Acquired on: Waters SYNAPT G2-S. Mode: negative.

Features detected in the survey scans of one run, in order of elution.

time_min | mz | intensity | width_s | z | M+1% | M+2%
1.88 | 437.8278 | 2.0e2 | 7 | - | - | -
1.88 | 651.7340 | 1.5e2 | 8 | - | - | -
1.89 | 340.8356 | 5.8e2 | 35 | - | - | -
1.89 | 136.9091 | 4.0e2 | 7 | - | - | -
1.89 | 334.8636 | 2.7e2 | 20 | - | - | -
1.89 | 371.8421 | 2.5e2 | 10 | - | - | -
1.89 | 424.8162 | 2.5e2 | 28 | - | - | -
1.89 | 453.8227 | 2.3e2 | 28 | - | - | -
1.89 | 285.9437 | 2.1e2 | 17 | - | - | -
1.89 | 427.8567 | 2.0e2 | 6 | - | - | -
1.89 | 195.0506 | 1.9e2 | 9 | - | - | -
1.89 | 209.9260 | 1.6e2 | 9 | - | - | -
1.89 | 316.8684 | 1.5e2 | 7 | - | - | -
1.91 | 309.8551 | 3.8e2 | 8 | - | - | -
1.91 | 150.9817 | 3.6e2 | 20 | - | - | -
1.91 | 322.8825 | 2.7e2 | 17 | - | - | -
1.91 | 338.8562 | 2.6e2 | 11 | - | - | -
1.91 | 383.8501 | 2.1e2 | 9 | - | - | -
1.91 | 482.7862 | 1.9e2 | 13 | - | - | -
1.91 | 238.9166 | 1.9e2 | 15 | - | - | -
1.91 | 234.9126 | 1.8e2 | 21 | - | - | -
1.91 | 321.8711 | 1.6e2 | 6 | - | - | -
1.93 | 362.8744 | 2.8e2 | 13 | - | - | -
1.93 | 332.8605 | 2.3e2 | 16 | - | - | -
1.93 | 403.8750 | 2.2e2 | 27 | - | - | -
1.93 | 476.8061 | 1.5e2 | 6 | - | - | -
1.95 | 241.8905 | 6.6e2 | 11 | - | - | -
1.95 | 311.1683 | 2.8e2 | 14 | - | - | -
1.95 | 196.9206 | 2.7e2 | 15 | - | - | -
1.95 | 315.1962 | 2.1e2 | 25 | - | - | -
1.95 | 527.7308 | 1.6e2 | 5 | - | - | -
1.96 | 207.9734 | 4.1e2 | 7 | - | - | -
1.96 | 488.8221 | 2.4e2 | 17 | - | - | -
1.96 | 237.9069 | 2.0e2 | 12 | - | - | -
1.96 | 349.8676 | 1.8e2 | 12 | - | - | -
1.98 | 208.9318 | 2.7e2 | 13 | - | - | -
1.98 | 505.8027 | 2.5e2 | 9 | - | - | -
1.98 | 250.9061 | 2.2e2 | 15 | - | - | -
1.98 | 316.8721 | 1.7e2 | 6 | - | - | -
2.00 | 236.9271 | 5.6e2 | 11 | - | - | -
2.00 | 388.8764 | 4.0e2 | 30 | - | - | -
2.00 | 437.8099 | 2.8e2 | 9 | - | - | -
2.00 | 337.8633 | 2.2e2 | 14 | - | - | -
2.00 | 494.7861 | 2.2e2 | 17 | - | - | -
2.01 | 180.9126 | 4.1e2 | 23 | - | - | -
2.01 | 618.7722 | 2.5e2 | 8 | - | - | -
2.01 | 275.9046 | 1.4e2 | 8 | - | - | -
2.03 | 443.8349 | 3.3e2 | 20 | - | - | -
2.03 | 233.1545 | 3.3e2 | 16 | - | - | -
2.03 | 323.9055 | 2.8e2 | 9 | - | - | -
2.03 | 182.9545 | 2.6e2 | 20 | - | - | -
2.03 | 192.9283 | 2.2e2 | 11 | - | - | -
2.03 | 179.9810 | 2.1e2 | 15 | - | - | -
2.03 | 246.8856 | 1.7e2 | 8 | - | - | -
2.03 | 257.9149 | 1.6e2 | 16 | - | - | -
2.03 | 396.8372 | 1.3e2 | 8 | - | - | -
2.06 | 420.8422 | 7.8e2 | 8 | - | - | -
2.06 | 375.8436 | 5.7e2 | 14 | - | - | -
2.06 | 196.8937 | 4.0e2 | 9 | - | - | -
2.06 | 164.9277 | 3.8e2 | 31 | - | - | -
2.06 | 143.9380 | 2.6e2 | 13 | - | - | -
2.06 | 482.8188 | 2.5e2 | 11 | - | - | -
2.06 | 469.8295 | 2.3e2 | 12 | - | - | -
2.06 | 321.8767 | 2.2e2 | 9 | - | - | -
2.06 | 222.9853 | 2.2e2 | 12 | - | - | -
2.06 | 386.8369 | 2.1e2 | 13 | - | - | -
2.06 | 204.9929 | 2.0e2 | 7 | - | - | -
2.06 | 262.9113 | 1.6e2 | 14 | - | - | -
2.08 | 276.8977 | 3.0e2 | 40 | - | - | -
2.08 | 385.8335 | 2.7e2 | 32 | - | - | -
2.08 | 317.8807 | 2.0e2 | 8 | - | - | -
2.09 | 256.9554 | 8.6e2 | 41 | - | - | -
2.09 | 236.9290 | 4.8e2 | 14 | - | - | -
2.09 | 365.8911 | 4.5e2 | 24 | - | - | -
2.09 | 297.9006 | 2.4e2 | 22 | - | - | -
2.09 | 359.8721 | 2.4e2 | 9 | - | - | -
2.09 | 147.8920 | 2.2e2 | 4 | - | - | -
2.09 | 456.8677 | 2.1e2 | 17 | - | - | -
2.09 | 184.9509 | 2.1e2 | 9 | - | - | -
2.09 | 410.8151 | 2.1e2 | 9 | - | - | -
2.09 | 148.9002 | 1.8e2 | 12 | - | - | -
2.09 | 100.9527 | 1.5e2 | 17 | - | - | -
2.11 | 308.8618 | 5.7e2 | 23 | - | - | -
2.11 | 230.9560 | 4.1e2 | 30 | - | - | -
2.11 | 424.8223 | 3.0e2 | 7 | - | - | -
2.11 | 453.7996 | 2.2e2 | 7 | - | - | -
2.11 | 375.8515 | 2.1e2 | 6 | - | - | -
2.11 | 488.8063 | 1.4e2 | 8 | - | - | -
2.13 | 304.9180 | 3.2e2 | 7 | - | - | -
2.13 | 142.9432 | 1.4e2 | 8 | - | - | -
2.15 | 237.9107 | 2.1e2 | 11 | - | - | -
2.15 | 421.8381 | 1.7e2 | 10 | - | - | -
2.15 | 321.8900 | 1.6e2 | 9 | - | - | -
2.16 | 338.8621 | 5.9e2 | 15 | - | - | -
2.16 | 466.8213 | 3.3e2 | 10 | - | - | -
2.16 | 211.9106 | 3.1e2 | 13 | - | - | -
2.16 | 181.8978 | 3.0e2 | 25 | - | - | -
2.16 | 118.9654 | 2.8e2 | 36 | - | - | -
2.16 | 469.8357 | 2.0e2 | 7 | - | - | -
2.18 | 304.9142 | 6.3e2 | 25 | - | - | -
2.18 | 443.8298 | 4.1e2 | 18 | - | - | -
2.18 | 338.8564 | 4.0e2 | 7 | - | - | -
2.18 | 233.9482 | 3.8e2 | 10 | - | - | -
2.18 | 264.8728 | 3.6e2 | 24 | - | - | -
2.18 | 144.9228 | 3.1e2 | 6 | - | - | -
2.18 | 362.8816 | 2.6e2 | 8 | - | - | -
2.18 | 357.8394 | 2.5e2 | 18 | - | - | -
2.18 | 144.8982 | 2.3e2 | 9 | - | - | -
2.18 | 154.9465 | 2.1e2 | 32 | - | - | -
2.18 | 104.9274 | 2.0e2 | 16 | - | - | -
2.20 | 158.9791 | 4.1e2 | 18 | - | - | -
2.20 | 161.8941 | 3.6e2 | 16 | - | - | -
2.20 | 308.8587 | 3.2e2 | 6 | - | - | -
2.20 | 207.9759 | 2.7e2 | 33 | - | - | -
2.20 | 408.8200 | 2.3e2 | 4 | - | - | -
2.20 | 208.9177 | 1.9e2 | 5 | - | - | -
2.21 | 323.9003 | 4.0e2 | 16 | - | - | -
2.21 | 408.8307 | 3.1e2 | 7 | - | - | -
2.21 | 164.8958 | 3.0e2 | 6 | - | - | -
2.21 | 290.8884 | 2.8e2 | 46 | - | - | -
2.21 | 115.9195 | 2.0e2 | 5 | - | - | -
2.21 | 476.7796 | 1.6e2 | 8 | - | - | -
2.21 | 173.8701 | 1.0e2 | 8 | - | - | -
2.23 | 175.9591 | 3.0e2 | 34 | - | - | -
2.23 | 291.8862 | 2.9e2 | 8 | - | - | -
2.23 | 350.8301 | 1.9e2 | 9 | - | - | -
2.23 | 182.8968 | 1.9e2 | 12 | - | - | -
2.25 | 236.9272 | 5.0e2 | 6 | - | - | -
2.25 | 147.9398 | 3.5e2 | 12 | - | - | -
2.25 | 218.9846 | 3.0e2 | 18 | - | - | -
2.25 | 195.0506 | 2.5e2 | 13 | - | - | -
2.25 | 455.7911 | 2.4e2 | 8 | - | - | -
2.25 | 208.9782 | 2.3e2 | 41 | - | - | -
2.25 | 499.7932 | 1.7e2 | 7 | - | - | -
2.25 | 336.8932 | 1.7e2 | 11 | - | - | -
2.25 | 143.9344 | 1.4e2 | 6 | - | - | -
2.27 | 256.9593 | 6.3e2 | 9 | - | - | -
2.27 | 309.8635 | 4.1e2 | 9 | - | - | -
2.27 | 218.8682 | 2.9e2 | 6 | - | - | -
2.27 | 205.9349 | 2.0e2 | 20 | - | - | -
2.27 | 248.8981 | 2.0e2 | 7 | - | - | -
2.27 | 451.7959 | 1.9e2 | 7 | - | - | -
2.27 | 228.9781 | 1.8e2 | 9 | - | - | -
2.28 | 130.9662 | 4.6e2 | 16 | - | - | -
2.28 | 217.8589 | 3.3e2 | 8 | - | - | -
2.28 | 310.8623 | 2.7e2 | 9 | - | - | -
2.28 | 353.8556 | 2.3e2 | 20 | - | - | -
2.30 | 342.8161 | 4.2e2 | 10 | - | - | -
2.30 | 180.9264 | 2.9e2 | 10 | - | - | -
2.30 | 237.9320 | 2.2e2 | 18 | - | - | -
2.30 | 457.7874 | 2.1e2 | 6 | - | - | -
2.30 | 351.2192 | 1.8e2 | 12 | - | - | -
2.30 | 229.8756 | 1.4e2 | 20 | - | - | -
2.32 | 212.9152 | 4.4e2 | 7 | - | - | -
2.32 | 339.8288 | 2.7e2 | 35 | - | - | -
2.32 | 404.8466 | 2.3e2 | 19 | - | - | -
2.32 | 363.8935 | 2.0e2 | 27 | - | - | -
2.32 | 132.8670 | 1.7e2 | 21 | - | - | -
2.33 | 289.8869 | 5.1e2 | 25 | - | - | -
2.33 | 371.8488 | 3.0e2 | 11 | - | - | -
2.33 | 207.9170 | 2.5e2 | 10 | - | - | -
2.33 | 212.9281 | 2.0e2 | 11 | - | - | -
2.33 | 436.8176 | 1.8e2 | 15 | - | - | -
2.33 | 348.8416 | 1.2e2 | 8 | - | - | -
2.33 | 101.9401 | 1.1e2 | 15 | - | - | -
2.35 | 231.9332 | 5.7e2 | 22 | - | - | -
2.35 | 191.9447 | 3.0e2 | 18 | - | - | -
2.35 | 303.8649 | 2.6e2 | 17 | - | - | -
2.35 | 278.8563 | 2.5e2 | 10 | - | - | -
2.35 | 350.8333 | 1.7e2 | 10 | - | - | -
2.35 | 475.8104 | 1.7e2 | 7 | - | - | -
2.37 | 191.9336 | 5.6e2 | 11 | - | - | -
2.37 | 210.9500 | 4.7e2 | 10 | - | - | -
2.37 | 207.9781 | 2.7e2 | 10 | - | - | -
2.37 | 211.9076 | 2.1e2 | 7 | - | - | -
2.37 | 196.9185 | 2.0e2 | 8 | - | - | -
2.37 | 521.7909 | 1.9e2 | 11 | - | - | -
2.40 | 340.8370 | 6.9e2 | 8 | - | - | -
2.40 | 365.8859 | 6.6e2 | 24 | - | - | -
2.40 | 335.8612 | 2.6e2 | 15 | - | - | -
2.40 | 250.9066 | 2.4e2 | 21 | - | - | -
2.40 | 482.7949 | 2.3e2 | 13 | - | - | -
2.40 | 138.9073 | 2.1e2 | 14 | - | - | -
2.40 | 186.9305 | 2.0e2 | 10 | - | - | -
2.40 | 407.8147 | 1.9e2 | 7 | - | - | -
2.40 | 179.9372 | 1.6e2 | 13 | - | - | -
2.40 | 348.8556 | 1.4e2 | 9 | - | - | -
2.41 | 228.9636 | 3.6e2 | 23 | - | - | -
2.41 | 305.8652 | 3.1e2 | 8 | - | - | -
2.41 | 291.8821 | 2.8e2 | 13 | - | - | -
2.41 | 324.8623 | 2.2e2 | 19 | - | - | -
2.41 | 334.8632 | 2.1e2 | 20 | - | - | -
2.41 | 154.9739 | 2.1e2 | 27 | - | - | -
2.43 | 237.9073 | 2.6e2 | 9 | - | - | -
2.43 | 356.8345 | 2.3e2 | 10 | - | - | -
2.43 | 328.8881 | 1.8e2 | 11 | - | - | -
2.43 | 154.9456 | 1.6e2 | 10 | - | - | -
2.43 | 341.8614 | 1.1e2 | 7 | - | - | -
2.45 | 152.8946 | 6.4e2 | 22 | - | - | -
2.45 | 323.8977 | 3.3e2 | 7 | - | - | -
